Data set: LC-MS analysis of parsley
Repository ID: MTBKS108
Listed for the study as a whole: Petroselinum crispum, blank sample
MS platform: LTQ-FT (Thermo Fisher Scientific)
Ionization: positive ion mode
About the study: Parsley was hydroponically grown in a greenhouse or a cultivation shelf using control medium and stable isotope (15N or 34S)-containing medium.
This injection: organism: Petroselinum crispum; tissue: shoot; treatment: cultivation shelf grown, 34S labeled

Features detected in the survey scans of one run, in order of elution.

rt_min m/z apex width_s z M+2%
60.08 552.8936 4.2e4 16 - -
60.13 690.3506 6.7e4 21 1 9
60.13 662.3191 6.3e4 17 1 -
60.16 522.2239 5.4e4 17 1 -
60.16 552.9024 4.4e4 23 - -
60.16 1306.6060 3.8e4 13 1 39
60.16 1327.5359 3.7e4 16 1 33
60.18 683.2484 1.0e5 21 1 7
60.18 661.2873 9.0e4 30 1 10
60.18 699.2122 7.0e4 17 - -
60.18 667.2746 6.0e4 24 1 8
60.18 490.1976 4.2e4 14 1 -
60.21 614.3341 5.0e4 21 - -
60.21 691.1243 4.0e4 13 - -
60.21 1312.5641 3.8e4 14 - -
60.23 614.3133 4.0e4 8 - -
60.40 629.2605 5.7e4 18 1 -
60.95 1037.3498 6.1e4 15 1 18
61.06 935.3545 5.4e4 20 1 19
61.42 793.3845 1.2e5 13 1 14
61.42 811.3957 6.5e4 13 1 12
61.42 828.4222 5.6e4 15 1 -
61.90 316.2845 4.5e4 12 - -
62.32 1149.3906 9.6e4 107 1 -
62.48 1148.3880 5.8e4 105 - -
62.48 890.4978 5.0e4 58 - -
62.53 890.0975 5.5e4 58 - -
62.53 890.2979 5.5e4 70 - -
62.57 1112.1210 1.2e5 83 - -
62.61 1113.6247 5.6e4 70 - -
62.65 1148.6384 1.2e5 110 2 -
63.07 1036.5068 4.3e4 26 1 15
63.45 996.0342 4.2e4 55 - -
63.49 996.2842 6.2e4 68 2 -
63.49 1327.7104 5.9e4 63 3 -
63.53 1329.3775 6.3e4 63 1 -
63.57 996.5343 8.2e4 53 2 -
63.65 1329.0438 9.1e4 58 - -
63.73 997.2842 3.7e4 55 - -
63.81 316.2845 8.3e4 14 1 -
